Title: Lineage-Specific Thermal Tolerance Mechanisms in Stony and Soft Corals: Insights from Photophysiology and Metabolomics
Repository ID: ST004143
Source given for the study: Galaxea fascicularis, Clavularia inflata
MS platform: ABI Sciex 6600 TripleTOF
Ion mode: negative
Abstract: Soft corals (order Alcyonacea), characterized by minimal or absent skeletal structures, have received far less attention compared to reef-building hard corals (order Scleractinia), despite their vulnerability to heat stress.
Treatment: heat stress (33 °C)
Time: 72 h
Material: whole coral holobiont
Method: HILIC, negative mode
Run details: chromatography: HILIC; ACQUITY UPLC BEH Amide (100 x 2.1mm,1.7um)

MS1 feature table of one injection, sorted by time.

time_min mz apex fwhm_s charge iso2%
0.74 257.0587 4.0e3 7 - -
0.74 288.9861 3.8e3 3 - -
0.74 463.2945 3.7e3 11 - -
0.74 967.5211 3.6e3 3 - -
0.74 351.2200 3.3e3 6 - -
0.74 226.1886 2.4e3 5 - -
0.75 616.4199 3.0e4 3 1 -
0.75 383.2927 1.6e4 4 - -
0.75 212.0559 1.0e4 8 - -
0.75 621.2664 6.5e3 6 - -
0.75 381.2775 6.5e3 4 - -
0.75 359.2920 6.3e3 4 - -
0.75 192.0288 5.8e3 6 - -
0.75 267.1450 4.4e3 8 - -
0.75 461.1276 3.8e3 6 - -
0.75 699.3554 3.7e3 3 - -
0.75 322.1107 3.3e3 5 - -
0.75 117.9282 3.3e3 4 - -
0.75 141.0188 3.2e3 9 - -
0.76 407.2927 3.4e4 4 1 -
0.76 147.0293 2.0e4 10 - -
0.76 524.2716 1.7e4 6 1 15
0.76 241.0815 1.7e4 4 - -
0.76 241.0008 1.6e4 4 - -
0.76 256.9957 6.1e3 5 - -
0.76 138.0193 5.9e3 8 - -
0.76 656.4537 5.2e3 5 - -
0.76 121.0290 5.1e3 7 - -
0.76 239.0642 3.9e3 6 - -
0.76 220.1449 3.4e3 5 - -
0.76 87.0086 2.4e3 4 - -
0.77 476.2756 3.2e4 5 1 -
0.77 256.0813 3.0e4 4 - -
0.77 444.1229 2.6e4 4 - -
0.77 630.4357 2.5e4 2 - -
0.77 357.2779 2.5e4 3 1 -
0.77 238.0711 2.1e4 5 - -
0.77 337.3089 1.7e4 4 - -
0.77 813.5111 1.5e4 3 - -
0.77 417.1048 1.3e4 4 - -
0.77 335.2904 1.2e4 3 - -
0.77 304.1598 1.2e4 3 - -
0.77 355.2625 1.1e4 4 1 -
0.77 339.3250 9.0e3 4 - -
0.77 266.1491 8.8e3 10 - -
0.77 291.1608 8.6e3 4 - -
0.77 274.0372 8.3e3 4 - -
0.77 285.0716 7.5e3 4 - -
0.77 250.1433 6.3e3 9 - -
0.77 170.0456 5.3e3 7 - -
0.77 588.3500 5.2e3 3 - -
0.77 230.0112 4.6e3 6 - -
0.77 607.4123 4.5e3 3 - -
0.77 361.2369 3.6e3 4 - -
0.77 208.0610 3.3e3 4 - -
0.77 119.9750 3.1e3 5 - -
0.77 181.0507 3.0e3 4 - -
0.77 136.0397 2.8e3 3 - -
0.78 371.1875 3.1e4 3 - -
0.78 343.1561 2.7e4 9 - -
0.78 330.2157 2.5e4 3 - -
0.78 276.1266 1.7e4 6 - -
0.78 214.0718 1.3e4 4 - -
0.78 287.2728 1.1e4 3 - -
0.78 99.9253 9.4e3 8 - -
0.78 474.2643 7.9e3 3 - -
0.78 178.0503 7.3e3 5 - -
0.78 302.1418 6.8e3 3 - -
0.78 275.0674 5.3e3 6 - -
0.78 211.0592 4.9e3 5 - -
0.78 224.0284 4.8e3 8 - -
0.78 148.0382 3.4e3 6 - -
0.79 302.2707 3.0e4 3 - -
0.79 304.0597 1.6e4 4 - -
0.79 205.1955 1.0e4 3 - -
0.79 379.1132 8.3e3 9 - -
0.79 816.5306 7.3e3 3 - -
0.79 182.0452 7.3e3 8 - -
0.79 355.0697 7.1e3 6 - -
0.79 284.9897 4.2e3 6 - -
0.79 292.0593 3.8e3 8 - -
0.79 199.0545 3.8e3 3 - -
0.79 336.0844 3.5e3 4 - -
0.79 195.0324 3.4e3 4 - -
0.79 251.0510 2.9e3 3 - -
0.80 461.0524 2.9e4 3 - -
0.80 406.1565 2.8e4 2 - -
0.80 289.0817 2.5e4 4 1 -
0.80 210.0228 2.0e4 8 1 -
0.80 304.0993 9.9e3 11 - -
0.80 295.2627 8.9e3 3 - -
0.80 265.1097 7.2e3 6 - -
0.80 245.0920 4.8e3 4 - -
0.81 267.2312 3.2e4 2 - -
0.81 447.0382 2.5e4 2 - -
0.81 300.2644 1.9e4 2 - -
0.81 463.0492 1.8e4 3 - -
0.81 449.0351 1.8e4 2 - -
0.81 203.1797 1.3e4 2 - -
0.81 326.1971 9.3e3 2 - -
0.82 330.1078 3.2e4 6 1 -
0.82 231.2104 3.0e4 2 - -
0.82 252.4175 2.6e4 3 - -
0.82 254.4265 2.2e4 2 - -
0.82 269.2470 2.1e4 2 - -
0.82 565.2052 1.6e4 2 1 -
0.82 753.3061 1.4e4 2 - -
0.82 142.0504 1.3e4 9 - -
0.82 348.0077 1.1e4 2 - -
0.82 161.0713 7.0e3 6 - -
0.82 633.2350 5.6e3 4 - -
0.82 440.2432 5.3e3 4 - -
0.82 261.0855 4.3e3 4 - -
0.83 129.0187 3.3e4 6 - -
0.83 267.0971 2.4e4 7 - -
0.83 333.9921 1.9e4 2 - -
0.83 239.2003 1.3e4 2 - -
0.83 462.2938 9.8e3 3 - -
0.83 257.0556 8.1e3 8 - -
0.83 476.0740 6.0e3 6 - -
0.83 391.1541 3.9e3 11 - -
0.83 207.1126 3.2e3 4 - -
0.84 903.4405 3.2e4 3 - -
0.84 537.3024 2.5e4 2 1 -
0.84 313.1025 1.7e4 4 - -
0.84 216.0499 1.4e4 8 - -
0.84 250.0717 1.1e4 11 - -
0.84 434.2642 9.3e3 3 - -
0.84 248.1868 4.5e3 15 - -
0.84 189.0657 2.7e3 7 - -
0.85 793.4881 3.3e4 2 - -
0.85 858.4944 3.1e4 3 - -
0.85 349.2357 3.0e4 3 - -
0.85 332.1595 1.8e4 6 1 -
0.85 232.0454 1.5e4 7 - -
0.85 223.1697 1.2e4 2 - -
0.85 234.1234 1.2e4 4 - -
0.85 835.4673 1.2e4 4 - -
0.85 265.1067 7.5e3 10 - -
0.85 277.1051 5.6e3 7 - -
0.85 818.4621 5.3e3 11 - -
0.85 539.0040 3.9e3 3 - -
0.85 185.0122 3.5e3 11 - -
0.85 130.0147 3.4e3 3 - -
0.85 188.0823 2.4e3 4 - -
0.86 347.2218 2.6e4 3 - -
0.86 390.1529 1.7e4 12 - -
0.86 801.4053 1.1e4 3 - -
0.86 210.0402 1.1e4 3 - -
0.86 862.5097 1.0e4 4 - -
0.86 175.1485 9.6e3 2 - -
0.86 332.0355 8.4e3 4 - -
0.86 343.0487 7.9e3 3 - -
0.86 792.4605 7.0e3 9 - -
0.86 271.2056 6.5e3 7 - -
0.86 547.2356 4.7e3 6 - -
0.86 293.1353 4.7e3 8 - -
0.86 78.6749 4.3e3 11 - -
0.86 537.0067 3.9e3 3 - -
0.86 224.0230 3.7e3 6 - -
0.86 79.3611 3.4e3 9 - -
0.86 286.1191 3.2e3 5 - -
0.86 508.2903 2.6e3 3 - -
0.87 382.0311 3.2e4 3 - -
0.87 380.0331 2.6e4 3 1 -
0.87 276.0860 1.3e4 9 - -
0.87 617.2258 1.0e4 9 - -
0.87 619.2274 9.4e3 9 - -
0.87 293.2113 7.9e3 3 - -
0.87 305.1425 5.5e3 9 - -
0.87 776.5198 5.1e3 3 - -
0.87 481.0252 4.8e3 6 - -
0.87 304.1269 3.5e3 8 - -
0.87 198.0396 3.2e3 8 - -
0.87 1036.4641 3.0e3 11 - -
0.88 594.2147 3.2e4 11 1 -
0.88 794.4615 7.8e3 8 - -
0.88 567.2004 6.9e3 11 - -
0.88 245.7629 3.9e3 8 - -
0.89 178.8432 1.8e4 13 - -
0.89 293.1747 1.6e4 4 - -
0.89 381.2626 9.6e3 6 - -
0.89 384.0294 8.2e3 12 - -
0.89 243.7643 7.8e3 7 - -
0.89 444.0568 7.3e3 6 - -
0.89 411.9771 6.6e3 3 - -
0.89 806.4695 6.4e3 6 - -
0.89 569.2208 5.7e3 9 - -
0.89 80.6665 4.6e3 11 - -
0.89 238.7525 4.1e3 9 - -
0.89 241.7665 4.0e3 8 - -
0.89 299.0874 3.8e3 8 - -
0.89 465.0347 3.6e3 9 - -
0.90 180.8407 2.1e4 13 - -
0.90 378.1285 1.9e4 17 - -
0.90 171.1382 1.3e4 4 - -
0.90 484.0912 1.1e4 3 - -
0.90 878.5385 1.1e4 9 1 -
0.90 286.9578 1.0e4 10 - -
0.90 521.0767 6.1e3 4 - -
0.90 182.8237 5.9e3 9 - -
0.90 386.0242 5.4e3 12 - -
0.90 891.4143 4.9e3 4 - -
0.90 545.2412 4.7e3 8 - -
0.90 365.0992 4.6e3 8 - -
0.90 368.1332 4.5e3 2 - -
0.90 160.8422 4.2e3 4 - -
0.90 477.2175 4.1e3 4 - -
0.90 523.0760 3.9e3 3 - -
0.90 459.1566 3.9e3 8 - -
0.90 796.4783 3.6e3 3 - -
0.90 884.4685 3.5e3 9 - -
0.90 184.8218 2.5e3 6 - -
0.91 836.4657 1.2e4 9 - -
0.91 315.9130 1.0e4 4 - -
0.91 482.0950 7.9e3 4 - -
0.91 821.4762 4.9e3 9 - -
0.91 463.0378 4.8e3 8 - -
0.91 989.4768 4.6e3 6 - -
0.91 81.3646 3.8e3 9 - -
0.91 890.4989 3.4e3 4 - -
0.91 916.5378 2.9e3 4 - -
0.91 222.7638 2.1e3 10 - -
0.93 834.4504 1.9e4 11 - -
0.93 313.9137 9.8e3 5 - -
0.93 233.9890 9.1e3 4 - -
0.93 824.5014 9.0e3 8 - -
0.93 838.4714 8.4e3 4 - -
0.93 864.5219 7.0e3 8 - -
0.93 493.1572 6.9e3 4 - -
0.93 442.0589 6.6e3 6 - -
0.93 240.7498 4.6e3 8 - -
0.93 884.4838 3.3e3 9 - -
0.93 408.8051 3.2e3 6 - -
0.93 333.9236 2.9e3 3 - -
0.93 378.2325 2.7e3 6 - -
0.93 362.0480 2.7e3 4 - -
0.93 370.0289 2.6e3 9 - -
0.93 223.0651 2.5e3 9 - -
0.93 79.3422 1.8e3 5 - -
0.94 418.1838 2.0e4 9 - -
0.94 229.0015 1.9e4 9 - -
0.94 872.5081 1.8e4 10 1 -
0.94 443.1754 1.6e4 4 1 108
0.94 937.5077 1.6e4 4 1 26
0.94 843.4953 1.0e4 4 - -
0.94 1012.4588 1.0e4 11 - -
0.94 888.5096 9.9e3 6 - -
0.94 860.4710 6.7e3 11 1 -
0.94 411.2370 5.1e3 2 - -
0.94 273.0831 4.7e3 4 - -
0.94 265.1048 4.5e3 9 - -
0.94 395.0274 3.9e3 3 - -
0.94 191.0184 3.6e3 4 - -
0.94 807.4749 3.4e3 6 - -
0.94 643.2432 2.7e3 5 - -
0.94 331.9230 2.1e3 4 - -
0.94 142.9166 2.0e3 6 - -
0.95 479.0450 2.2e4 11 - -
0.95 320.1511 1.4e4 7 - -
0.95 366.0172 1.2e4 13 - -
0.95 820.4729 8.7e3 8 - -
0.95 862.5299 7.0e3 10 - -
0.95 1041.4890 5.6e3 10 - -
0.95 265.1790 4.9e3 6 - -
0.95 474.1337 4.6e3 6 - -
0.95 173.0039 4.5e3 8 - -
0.95 297.2396 4.4e3 6 - -
0.95 478.0497 3.9e3 13 - -
0.95 270.9804 3.9e3 9 - -
0.95 267.1936 2.6e3 2 - -
0.96 297.1697 3.0e4 4 - -
0.96 411.1374 1.0e4 8 - -
0.96 299.2578 1.0e4 4 - -
0.96 911.4954 7.8e3 6 1 -
0.96 703.1923 7.5e3 13 - -
0.96 812.4629 5.0e3 9 - -
0.96 297.2427 4.7e3 4 - -
0.96 371.2401 4.3e3 2 - -
0.96 369.2617 4.2e3 3 - -
0.96 413.9618 3.2e3 4 - -
0.96 662.4600 2.8e3 4 - -
0.97 439.1436 1.1e4 5 - -
0.97 835.4511 6.0e3 5 - -
0.97 447.1198 5.5e3 8 - -
0.97 802.4319 5.2e3 7 - -
0.97 1017.5115 5.1e3 4 - -
0.97 870.4998 4.2e3 9 - -
0.97 862.4876 4.1e3 8 - -
0.97 295.2255 4.1e3 6 - -
0.97 573.2421 4.0e3 12 - -
0.97 449.1288 3.0e3 5 - -
0.98 477.0484 2.2e4 9 - -
0.98 885.4773 1.6e4 9 1 43
0.98 864.5143 9.0e3 5 - -
0.98 822.4882 8.3e3 11 - -
0.98 991.4814 4.1e3 10 - -
0.98 431.1334 3.8e3 6 - -
0.98 561.2448 3.7e3 3 - -
0.98 825.5004 3.2e3 7 - -
0.98 1009.4482 2.8e3 4 - -
0.98 169.8484 2.2e3 8 - -
0.98 352.9795 2.0e3 6 - -
0.99 1037.4736 3.2e4 11 1 92
0.99 1011.4599 2.3e4 11 - -
0.99 1013.4622 2.2e4 12 1 27
0.99 605.2712 1.3e4 4 1 -
0.99 838.4814 9.5e3 13 - -
0.99 571.2369 7.1e3 6 - -
0.99 893.5668 6.6e3 6 - -
0.99 473.1500 6.2e3 4 - -
0.99 480.0481 4.3e3 9 - -
0.99 880.5093 2.9e3 6 - -
1.00 415.1418 2.2e4 4 1 63
1.00 260.9789 1.7e4 11 - -
1.00 148.0066 1.6e4 10 - -
1.00 258.9813 1.4e4 11 - -
1.00 465.1288 9.9e3 6 - -
1.00 284.9606 9.2e3 11 - -
1.00 1035.4613 5.6e3 11 - -
1.00 487.0874 5.3e3 3 - -
1.00 218.0445 4.0e3 16 - -
1.00 273.0570 4.0e3 6 - -
1.00 904.5624 3.5e3 3 - -
1.01 368.0164 1.4e4 14 - -
1.01 479.1965 1.2e4 3 - -
1.01 481.1943 1.1e4 4 - -
1.01 463.1289 1.0e4 4 - -
1.01 864.5337 9.9e3 6 - -
1.01 474.2094 8.3e3 10 - -
1.01 413.1283 7.0e3 8 - -
1.01 833.4513 6.0e3 12 - -
1.01 863.4933 5.8e3 12 - -
1.01 257.2253 5.1e3 4 - -
1.01 482.2040 4.0e3 3 - -
1.01 399.9863 3.5e3 3 - -
1.02 824.5750 3.1e4 11 1 -
1.02 890.5600 1.7e4 14 1 71
1.02 397.1239 1.5e4 29 - -
1.02 155.0704 1.1e4 6 - -
1.02 143.1070 9.6e3 7 - -
1.02 465.1264 8.8e3 4 - -
1.02 701.1905 6.4e3 11 - -
1.02 889.5641 4.5e3 10 - -
1.02 850.5881 2.6e3 7 - -
1.02 1018.5100 2.6e3 3 - -
1.03 299.1995 3.3e4 4 1 -
1.03 393.2249 2.1e4 4 1 -
1.03 852.6059 1.3e4 10 1 -
1.03 812.5422 1.2e4 11 - -
1.03 235.1330 9.2e3 4 - -
1.03 888.5488 8.5e3 6 - -
1.03 565.2010 7.7e3 4 - -
1.03 256.9953 6.5e3 12 - -
1.03 997.5473 6.1e3 11 1 -
1.03 318.0639 5.1e3 5 - -
1.03 801.5654 4.9e3 3 - -
1.03 861.5921 4.3e3 7 - -
1.03 859.4608 4.3e3 11 - -
1.03 364.1114 3.3e3 9 - -
1.03 259.0113 2.2e3 3 - -
1.04 129.0550 1.2e4 10 - -
1.04 357.2048 8.3e3 17 - -
1.04 273.2206 7.6e3 10 - -
1.04 379.1185 7.5e3 13 - -
1.04 548.2677 6.2e3 5 - -
1.04 175.0064 5.9e3 10 - -
1.04 804.6003 5.6e3 3 - -
1.04 131.0340 2.9e3 3 - -
1.04 628.4293 2.7e3 19 - -
1.04 355.1875 2.6e3 20 - -
1.05 241.0716 3.1e4 5 - -
1.05 854.6209 2.5e4 13 1 49
1.05 829.5738 2.2e4 9 - -
1.05 832.5717 1.9e4 31 1 32
1.05 802.5550 1.6e4 11 1 85
1.05 816.5688 1.5e4 9 - -
1.05 810.6396 1.4e4 7 1 -
1.05 293.1746 1.1e4 13 - -
1.05 858.6027 9.6e3 11 - -
1.05 844.5981 9.6e3 15 - -
1.05 857.6029 9.4e3 9 - -
1.05 182.9975 9.2e3 12 - -
1.05 808.6210 8.4e3 7 1 -
1.05 814.5493 8.4e3 7 - -
1.05 860.6014 7.8e3 8 - -
1.05 269.2098 7.8e3 9 - -
1.05 300.0591 7.1e3 6 - -
1.05 744.4797 6.7e3 16 1 -
1.05 776.5609 6.6e3 12 - -
1.05 754.5656 6.2e3 19 - -
1.05 373.2344 4.5e3 4 - -
1.05 798.5575 4.5e3 9 - -
1.05 222.0774 4.4e3 16 - -
1.05 169.1225 4.4e3 5 - -
1.05 282.0608 4.2e3 30 - -
1.05 868.5171 4.0e3 10 - -
1.05 659.5020 3.9e3 39 - -
1.05 159.0294 3.8e3 35 - -
1.05 325.1992 3.6e3 9 - -
